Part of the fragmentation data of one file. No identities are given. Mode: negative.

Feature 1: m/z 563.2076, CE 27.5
93.0334   9; 115.0543   4; 121.0285   89; 143.0494   10; 355.1332   4; 369.1132   7; 455.1660   5; 467.1654   10; 473.1759   22; 485.1761   36; 486.1797   6; 503.1883   5; 515.1912   6; 533.1974   39; 534.2011   7; 545.1972   99; 546.2006   17; 563.2076   100

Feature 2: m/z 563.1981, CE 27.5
72.9918   10; 75.0075   13; 133.0496   100; 134.0529   3; 323.0979   2

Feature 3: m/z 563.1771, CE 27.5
59.0125   8; 72.9918   6; 85.0282   39; 111.0076   100; 129.0183   13; 154.9976   16; 173.0083   43; 191.0190   43; 253.0929   7; 271.0250   14; 299.0197   20; 309.1494   15; 314.0431   21; 315.0504   10; 327.1602   18; 327.2179   20; 345.1709   16; 519.1147   16

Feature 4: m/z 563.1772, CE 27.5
59.0125   8; 71.0125   3; 72.9918   15; 75.0074   100; 85.0282   6; 93.0334   12; 111.0077   4; 123.0441   8; 133.0496   96; 136.0158   3; 137.0235   18; 263.0559   3; 281.0669   7; 323.0769   7; 445.1138   6; 447.1292   9; 505.1355   22; 506.1381   3

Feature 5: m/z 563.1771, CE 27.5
59.0125   8; 72.9918   6; 85.0282   39; 111.0076   100; 129.0183   13; 154.9976   16; 173.0083   43; 191.0190   43; 253.0929   7; 271.0250   14; 299.0197   20; 309.1494   15; 314.0431   21; 315.0504   10; 327.1602   18; 327.2179   20; 345.1709   16; 519.1147   16

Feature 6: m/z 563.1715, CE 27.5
78.9577   18; 96.9588   26; 121.0285   39; 131.0495   26; 135.0438   18; 147.0442   24; 149.0599   12; 152.9948   12; 249.0565   12; 485.1846   12; 503.1422   47; 515.1426   100; 516.1470   12; 527.1452   45; 533.1981   82; 534.1996   11; 545.1979   96; 546.2025   13

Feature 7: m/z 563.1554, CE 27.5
59.0124   4; 78.9578   93; 96.9684   81; 138.9791   6; 152.9951   2; 198.0665   2; 241.0730   17; 242.0805   12; 243.0884   18; 269.1034   2; 299.1145   3; 311.1139   2; 327.2171   3; 359.1361   27; 360.1395   2; 456.1015   2; 457.1130   100; 458.1171   8

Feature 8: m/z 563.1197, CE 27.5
121.0284   100; 122.0316   4; 179.0342   84; 180.0378   4; 181.0647   3; 313.0735   2; 475.1018   4; 563.1212   2

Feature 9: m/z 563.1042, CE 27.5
59.0125   15; 71.0125   9; 85.0282   36; 111.0076   48; 129.0180   9; 165.0187   16; 173.0083   23; 191.0191   7; 243.0291   7; 271.0247   72; 272.0271   7; 299.0195   100; 300.0251   15; 314.0431   83; 315.0503   52; 327.2167   11; 519.1141   65; 520.1177   8

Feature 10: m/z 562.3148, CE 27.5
59.0125   2; 78.9578   37; 140.0107   9; 152.9946   3; 196.0373   15; 199.1334   23; 214.0480   3; 279.1966   9; 347.2596   6; 365.2696   100; 366.2726   10; 395.2814   4; 562.3149   54

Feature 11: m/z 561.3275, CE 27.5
59.0125   100; 71.0126   21; 73.0282   4; 78.9578   10; 85.0283   9; 89.0233   6; 99.0077   4; 101.0232   13; 113.0233   10; 152.9952   4; 159.0289   4; 161.0445   17; 210.9298   4; 237.1493   3; 253.0928   4; 325.2023   9; 501.3064   17; 502.3096   3

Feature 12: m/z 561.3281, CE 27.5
59.0125   100; 71.0126   23; 73.0282   6; 78.9578   10; 85.0283   10; 89.0232   6; 96.9589   4; 99.0078   5; 101.0233   12; 113.0234   12; 152.9948   5; 161.0447   22; 210.9303   3; 237.1488   3; 253.0925   6; 325.2020   10; 501.3076   25; 502.3088   3

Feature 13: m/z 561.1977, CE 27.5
59.0125   10; 71.0125   2; 80.9639   2; 85.0283   6; 96.9587   3; 111.0078   2; 121.0284   17; 122.0363   2; 136.0156   88; 137.0202   3; 151.0391   100; 152.0422   5; 297.1133   8; 342.1092   4; 357.1342   99; 358.1371   11

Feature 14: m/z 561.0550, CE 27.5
79.9561   2; 96.9589   100; 133.0497   2

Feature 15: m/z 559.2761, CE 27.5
59.0125   27; 71.0125   19; 75.0075   16; 78.9578   7; 85.0282   18; 87.0077   7; 99.0076   9; 113.0233   20; 126.9946   10; 128.9916   7; 134.0457   5; 223.1697   10; 233.1543   6; 249.0617   11; 251.1654   27; 309.2074   12; 427.2548   9; 559.2757   100

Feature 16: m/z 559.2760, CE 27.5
59.0126   16; 71.0126   18; 72.9919   6; 75.0075   15; 85.0283   24; 87.0075   8; 89.0231   4; 95.0127   5; 99.0077   10; 113.0234   25; 175.0239   4; 223.1696   6; 233.1537   5; 249.0614   5; 251.1651   21; 267.0731   5; 309.2068   8; 559.2757   100

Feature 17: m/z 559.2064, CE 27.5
71.0125   7; 78.9845   5; 79.9560   8; 80.9639   52; 85.0283   3; 94.9796   13; 106.9795   3; 125.0233   3; 134.9746   5; 148.9904   5; 152.9853   5; 164.9854   11; 206.9960   3; 209.1180   3; 225.0069   18; 299.0438   3; 527.1786   3; 559.2061   100

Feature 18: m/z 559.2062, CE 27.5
71.0125   9; 78.9847   6; 79.9560   10; 80.9639   71; 85.0282   4; 94.9796   17; 96.9590   4; 106.9796   3; 125.0237   3; 134.9750   5; 148.9906   7; 152.9852   6; 164.9854   14; 209.1179   4; 225.0068   20; 299.0441   4; 527.1818   4; 559.2064   100

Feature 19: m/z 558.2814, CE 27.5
78.9578   17; 140.0108   3; 152.9952   6; 196.0372   4; 214.0479   3; 241.2171   3; 242.2207   3; 279.2328   100; 280.2364   7; 476.2780   22; 477.2826   3; 558.2755   8

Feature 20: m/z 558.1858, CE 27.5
59.0125   100; 68.0241   3; 71.0125   17; 73.0282   28; 83.0126   7; 85.0283   2; 89.0232   4; 101.0232   27; 113.0233   8; 119.0339   3; 126.9946   4; 131.0340   3; 143.0339   3; 149.0446   4; 161.0446   7

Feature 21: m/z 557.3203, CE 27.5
59.0125   7; 61.9870   100; 78.9577   6; 255.2329   11; 256.2362   18; 257.2390   10; 258.2415   6; 481.3117   3; 482.3149   6; 483.3183   14

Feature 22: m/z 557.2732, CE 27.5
59.0124   3; 78.9578   36; 87.0074   3; 96.9683   3; 99.0804   4; 127.1116   3; 152.9949   39; 171.0056   4; 171.1021   8; 183.1381   5; 199.1328   3; 211.1334   25; 227.0317   3; 229.1444   17; 329.2332   42; 330.2374   3; 519.3176   3; 557.2729   100

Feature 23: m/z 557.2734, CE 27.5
59.0124   4; 78.9577   26; 99.0803   10; 127.1118   5; 139.1119   6; 152.9949   25; 171.0051   4; 171.1019   20; 183.1385   9; 193.1224   4; 209.1172   3; 211.1334   49; 212.1368   4; 229.1442   32; 245.0426   3; 329.2333   90; 330.2369   7; 557.2725   100

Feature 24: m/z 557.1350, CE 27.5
59.0125   3; 78.9578   59; 96.9591   44; 96.9686   100; 98.0236   14

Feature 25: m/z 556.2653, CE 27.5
78.9578   21; 140.0106   3; 152.9948   4; 196.0372   3; 214.0483   3; 277.2172   100; 278.2208   8; 474.2626   30; 475.2666   3; 556.2591   3

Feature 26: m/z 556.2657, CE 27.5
59.0124   5; 78.9578   67; 96.9683   2; 122.0005   2; 140.0110   14; 152.9949   17; 196.0376   22; 214.0484   4; 241.0119   6; 241.2170   13; 277.2173   100; 278.2209   10; 315.0488   2; 474.2628   70; 475.2690   8

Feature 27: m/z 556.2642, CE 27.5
78.9578   51; 96.9586   2; 96.9684   3; 140.0107   10; 152.9949   17; 196.0374   15; 214.0481   4; 241.0128   3; 241.2169   8; 277.2172   100; 278.2216   12; 279.2239   4; 368.7871   2; 474.2622   59; 475.2667   6; 504.3007   5; 556.2676   3

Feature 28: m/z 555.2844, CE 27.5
71.0126   8; 78.9847   5; 79.9561   14; 80.9639   77; 85.0283   3; 87.0073   3; 94.9796   16; 97.0282   3; 122.9751   3; 134.9751   5; 148.9903   5; 152.9855   6; 164.9858   14; 206.9965   4; 225.0073   16; 255.2328   5; 299.0445   4; 555.2842   100

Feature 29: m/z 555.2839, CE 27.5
71.0124   7; 78.9846   7; 79.9560   10; 80.9639   70; 85.0283   3; 87.0074   3; 94.9796   17; 106.9797   4; 122.9745   4; 125.0235   4; 134.9747   6; 148.9902   6; 152.9853   6; 164.9853   12; 206.9961   3; 225.0069   15; 299.0435   4; 555.2839   100

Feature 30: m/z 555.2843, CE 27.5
71.0126   7; 78.9847   6; 79.9561   10; 80.9639   69; 85.0281   4; 87.0076   3; 94.9797   17; 106.9797   3; 122.9745   3; 125.0235   3; 134.9749   5; 148.9906   7; 152.9854   6; 164.9854   12; 225.0071   16; 255.2327   5; 299.0436   3; 555.2842   100

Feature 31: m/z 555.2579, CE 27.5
59.0126   5; 78.9578   47; 85.0282   5; 96.9684   5; 97.0646   5; 121.0282   5; 152.9949   51; 171.0059   5; 171.1016   14; 183.1384   6; 197.1174   6; 209.1180   5; 211.1333   26; 227.0320   4; 229.1435   14; 327.2177   41; 507.1835   4; 555.2575   100

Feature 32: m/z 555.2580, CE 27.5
59.0124   4; 78.9578   30; 85.0283   8; 97.0646   7; 150.0313   4; 152.9948   24; 165.0544   5; 171.0058   4; 171.1019   21; 183.1382   11; 195.0650   3; 209.1176   5; 211.1333   24; 229.1441   15; 291.1977   3; 327.2176   77; 328.2203   7; 555.2575   100

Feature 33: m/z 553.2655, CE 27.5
59.0125   5; 71.0125   3; 85.0282   5; 89.0232   4; 93.0334   6; 101.0232   4; 161.0448   2; 183.1385   7; 193.1230   3; 211.1334   100; 212.1368   7; 223.1333   4; 253.0926   13; 299.1660   2; 317.1757   28; 318.1802   4; 447.2236   9; 553.2651   15

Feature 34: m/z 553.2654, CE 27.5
57.0332   3; 59.0125   8; 71.0125   4; 85.0283   5; 89.0232   4; 93.0334   13; 101.0232   6; 128.9916   9; 183.1383   8; 193.1228   3; 211.1333   100; 212.1369   6; 223.1332   5; 253.0928   14; 317.1757   36; 318.1790   4; 447.2242   7; 553.2658   17

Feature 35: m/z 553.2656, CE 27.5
59.0124   4; 71.0125   3; 85.0283   4; 89.0232   3; 93.0334   13; 101.0231   4; 183.1382   8; 193.1223   3; 211.1333   100; 212.1367   7; 223.1333   5; 253.0926   13; 299.1655   3; 317.1755   34; 318.1784   3; 447.2232   7; 553.2652   20

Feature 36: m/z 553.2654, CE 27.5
57.0332   3; 59.0125   8; 71.0125   4; 85.0283   5; 89.0232   4; 93.0334   13; 101.0232   6; 128.9916   9; 183.1383   8; 193.1228   3; 211.1333   100; 212.1369   6; 223.1332   5; 253.0928   14; 317.1757   36; 318.1790   4; 447.2242   7; 553.2658   17

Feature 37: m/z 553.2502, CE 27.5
59.0125   22; 71.0126   22; 73.0282   15; 78.9578   14; 85.0283   9; 87.0076   14; 89.0231   7; 101.0234   18; 103.0390   5; 131.0340   10; 143.0341   12; 163.0601   8; 165.1279   8; 183.1385   12; 205.0714   13; 227.1282   27; 245.1395   5; 553.2507   100

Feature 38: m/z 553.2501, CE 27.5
59.0126   100; 71.0126   50; 78.9577   58; 85.0283   17; 89.0232   72; 96.9588   10; 101.0234   38; 113.0233   19; 119.0341   16; 152.9952   38; 171.1025   14; 190.0991   12; 289.1804   11; 325.2021   15; 373.1870   90; 381.1747   39; 471.1553   15; 510.2167   37

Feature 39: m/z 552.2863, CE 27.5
59.0125   10; 78.9577   33; 152.9951   5; 168.0422   6; 224.0687   11; 242.0795   4; 253.2171   57; 254.2211   3; 277.2171   100; 278.2218   7; 478.2943   13; 502.2940   66; 503.2974   9

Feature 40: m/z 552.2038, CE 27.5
78.9578   100; 99.9246   16; 114.9481   10; 115.9195   17; 116.9274   6; 141.9592   14; 152.9949   53; 179.8916   20; 180.8996   9; 181.9073   6; 196.8943   45; 255.2327   21; 409.2361   10; 475.1560   6; 492.1585   8; 516.1823   15; 534.1933   7; 552.2037   37

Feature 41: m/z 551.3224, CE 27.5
69.0333   4; 71.0490   3; 125.0960   3; 151.1118   2; 161.0959   3; 179.1069   7; 197.1176   61; 198.1216   4; 241.1078   100; 242.1106   6; 291.1971   4; 309.2072   4; 327.2179   2; 551.3223   16

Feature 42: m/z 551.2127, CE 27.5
59.0125   26; 78.9578   17; 99.0441   7; 135.0442   65; 152.9949   20; 174.0679   6; 175.0758   7; 176.0836   13; 189.0912   7; 244.1465   100; 245.1498   9; 259.1701   22; 303.1601   82; 304.1639   6; 359.1289   8; 507.2237   25; 508.2257   4; 551.2166   6

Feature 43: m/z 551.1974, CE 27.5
71.0546   2; 72.9918   11; 75.0075   9; 88.0390   3; 96.9589   3; 133.0496   100; 134.0363   5; 134.0530   4; 149.0598   2; 150.0313   3; 165.0542   5; 178.0262   2; 193.0499   14; 195.0651   5; 209.1174   3; 341.1030   3; 389.1251   2; 417.1387   6

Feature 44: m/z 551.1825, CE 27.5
57.0333   7; 59.0125   7; 71.0126   5; 78.9578   4; 85.0282   22; 87.0074   8; 89.0232   2; 96.9685   4; 129.0185   13; 133.0496   5; 159.0298   2; 208.0609   3; 209.0661   100; 210.0689   2

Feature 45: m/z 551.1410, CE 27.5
59.0125   3; 71.0125   4; 85.0283   3; 108.0206   50; 109.0288   8; 121.0285   26; 152.0106   100; 153.0178   4; 163.0393   4; 429.1038   39; 430.1077   3; 551.1406   68

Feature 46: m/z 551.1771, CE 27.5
71.0126   2; 72.9918   14; 75.0074   64; 93.0334   9; 123.0441   5; 133.0496   100; 134.0530   3; 137.0234   12; 153.0549   4; 167.0341   5; 281.0667   12; 311.0771   6; 435.1298   6; 493.1351   18; 494.1382   3; 551.1779   4

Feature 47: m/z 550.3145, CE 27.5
59.0125   27; 78.9578   27; 80.9639   2; 110.9845   2; 152.9948   8; 168.0421   3; 181.1223   3; 182.1258   2; 199.1333   14; 200.1371   9; 224.0690   9; 242.0792   3; 251.2014   100; 252.2050   8; 476.2781   54; 477.2821   5

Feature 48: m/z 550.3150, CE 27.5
59.0125   17; 78.9578   8; 152.9949   4; 242.0789   3; 251.2014   100; 252.2050   6; 476.2785   20

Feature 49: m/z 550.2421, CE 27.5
59.0125   4; 78.9578   56; 96.9685   6; 152.9950   100; 171.0058   5; 325.2025   4; 463.2105   28; 464.2137   3; 550.2479   5

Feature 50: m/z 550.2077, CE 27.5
58.0285   9; 59.0125   12; 74.0235   19; 86.0236   8; 99.0552   17; 128.0344   47; 143.0453   67; 146.0452   7; 160.0066   17; 167.0457   5; 179.0455   14; 210.0878   14; 254.0783   20; 272.0890   32; 288.0660   7; 306.0766   100; 307.0797   5; 550.2068   8

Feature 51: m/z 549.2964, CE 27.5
79.9561   2; 96.9589   100

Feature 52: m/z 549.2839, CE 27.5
59.0125   3; 78.9578   12; 110.9841   11; 153.1277   6; 165.1273   4; 167.0106   4; 179.1074   4; 181.1225   20; 185.0205   4; 197.1178   2; 199.1333   100; 200.1371   6; 215.1281   6; 251.2012   3; 363.2540   7; 367.1523   23; 381.2645   5; 549.2830   38

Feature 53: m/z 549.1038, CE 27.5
121.0284   100; 122.0318   4; 165.0184   49; 166.0219   2; 181.0652   2; 197.0605   3; 417.0971   2; 549.1036   24

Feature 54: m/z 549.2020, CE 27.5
68.0241   100; 383.1041   2; 480.1694   3; 549.2028   3

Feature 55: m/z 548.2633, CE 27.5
59.0126   73; 69.0334   12; 78.9578   45; 152.9950   15; 168.0424   7; 193.1230   4; 205.1224   4; 205.1590   4; 221.1547   7; 224.0689   11; 231.1391   13; 242.0794   4; 249.1495   69; 250.1528   5; 441.3007   6; 474.2264   100; 475.2316   11; 489.3230   3

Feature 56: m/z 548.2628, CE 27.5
59.0126   32; 69.0332   13; 78.9578   23; 80.9639   4; 152.9949   9; 168.0429   5; 193.1229   4; 205.1234   5; 205.1585   4; 221.1540   8; 231.1383   15; 242.0794   8; 249.1493   100; 250.1529   7; 265.1807   7; 323.2232   7; 474.2263   60; 475.2296   6

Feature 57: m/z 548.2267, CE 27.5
78.9578   54; 96.9684   7; 152.9949   100; 171.0057   4; 461.1947   23; 462.1993   2; 548.2237   4

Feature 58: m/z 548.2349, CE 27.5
59.0125   21; 61.9870   100; 71.0126   6; 73.0283   6; 78.9578   8; 85.0283   5; 89.0233   2; 101.0232   7; 113.0235   3; 152.9947   9; 161.0439   3; 461.1921   4

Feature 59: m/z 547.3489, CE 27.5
57.0332   2; 59.0125   100; 71.0125   16; 73.0282   4; 83.0126   5; 85.0282   12; 89.0230   4; 99.0075   2; 101.0232   11; 113.0233   8; 143.0339   2; 161.0447   4; 343.2851   5; 487.3276   32; 488.3312   4; 505.3383   18; 506.3429   2

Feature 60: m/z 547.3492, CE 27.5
57.0333   2; 59.0125   100; 61.9870   8; 71.0125   21; 73.0282   4; 83.0126   3; 85.0282   16; 89.0231   4; 99.0076   2; 101.0232   10; 113.0233   11; 161.0446   6; 191.0189   3; 209.0298   6; 343.2851   3; 487.3277   40; 488.3311   5; 505.3382   18

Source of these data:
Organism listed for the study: Cucurbita moschata
Acquired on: Q Exactive
Title: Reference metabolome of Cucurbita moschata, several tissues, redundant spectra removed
